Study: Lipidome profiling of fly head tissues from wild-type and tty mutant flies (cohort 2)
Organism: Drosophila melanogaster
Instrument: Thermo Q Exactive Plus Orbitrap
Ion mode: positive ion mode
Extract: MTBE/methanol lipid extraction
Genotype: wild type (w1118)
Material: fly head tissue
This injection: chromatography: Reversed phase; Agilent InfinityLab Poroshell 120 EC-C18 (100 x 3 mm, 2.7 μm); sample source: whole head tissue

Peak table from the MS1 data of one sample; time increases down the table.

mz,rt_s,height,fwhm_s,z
555.429,569,1.9e5,7,-
548.295,569,5.3e5,16,-
419.282,569,2.1e5,11,-
409.347,569,1.9e5,12,-
840.559,569,1.6e5,16,-
441.281,569,1.4e5,16,-
393.285,569,1.4e5,19,-
494.791,569,1.4e5,3,-
952.545,570,1.7e5,11,-
972.105,570,1.6e5,3,-
526.430,571,6.6e5,15,-
499.260,571,4.0e5,10,-
473.266,571,3.2e5,8,2
508.289,571,2.5e5,8,-
370.201,571,2.4e5,13,-
568.232,571,1.8e5,4,-
982.133,571,1.7e5,7,-
485.266,571,1.5e5,5,-
941.557,571,1.3e5,3,-
506.360,571,1.3e5,7,-
313.273,571,1.1e6,24,1
492.248,571,7.9e5,11,1
949.624,571,7.8e5,7,1
539.318,571,4.9e5,9,-
321.239,571,3.1e5,44,1
388.307,571,3.0e5,9,-
494.289,571,2.9e5,9,-
993.587,571,2.8e5,7,1
528.320,571,2.6e5,15,-
531.831,571,2.0e5,15,-
930.060,571,1.8e5,7,-
984.609,571,1.6e5,12,-
465.277,571,1.4e5,6,-
929.559,572,8.8e5,10,1
536.282,572,3.5e5,10,-
957.593,572,3.3e5,6,-
555.412,572,2.8e5,9,-
580.259,572,2.3e5,16,-
574.242,572,2.2e5,13,-
375.156,572,1.9e5,10,-
994.637,572,1.9e5,5,2
485.308,572,1.7e5,6,-
302.268,572,1.7e5,20,-
1054.618,572,1.5e5,7,-
942.565,572,1.3e5,9,-
541.397,572,3.0e5,12,-
527.434,572,2.3e5,10,-
505.280,572,1.9e5,8,-
552.260,573,6.3e5,13,1
510.400,573,5.2e5,12,1
554.425,573,4.4e5,12,-
430.389,573,2.8e5,9,1
337.234,573,2.5e5,11,-
863.074,573,1.7e5,10,-
910.586,573,1.7e5,6,-
453.985,573,1.6e5,10,-
974.580,573,1.4e5,11,-
974.616,573,1.3e5,4,-
437.285,573,4.8e5,11,-
961.613,573,1.9e5,3,-
979.597,573,1.9e5,11,-
355.281,573,1.8e5,4,-
985.111,573,1.6e5,8,-
486.300,573,1.6e5,5,-
413.287,573,1.6e5,16,-
963.588,573,1.5e5,6,2
951.540,574,3.3e5,10,-
819.047,574,1.6e5,9,-
454.599,574,1.4e5,12,-
378.321,574,4.3e5,12,1
336.310,574,3.2e5,11,-
981.590,574,1.4e5,3,1
482.404,575,9.2e5,14,1
903.377,575,4.4e5,16,-
487.359,575,3.0e5,5,-
920.404,575,2.4e5,15,-
559.381,575,2.0e5,8,-
553.386,575,1.7e5,10,-
537.285,575,1.4e5,10,-
369.260,575,1.4e5,19,-
998.625,575,9.8e5,15,-
383.276,575,2.4e5,9,-
977.646,575,2.0e5,7,-
319.284,575,1.7e5,15,-
943.068,575,1.4e5,6,-
862.572,576,1.7e5,16,-
504.340,576,1.6e5,6,-
558.264,576,1.3e5,11,-
527.316,576,1.1e6,16,-
341.266,576,4.5e5,10,-
340.292,576,3.9e5,16,-
1017.686,576,3.7e5,8,-
792.002,576,2.5e5,5,2
1000.633,576,1.8e5,11,-
597.333,576,1.4e5,16,-
1039.668,577,1.2e6,7,1
552.384,577,1.0e6,15,-
818.545,577,2.4e5,6,-
567.354,577,2.2e5,15,1
1008.148,577,2.0e5,5,-
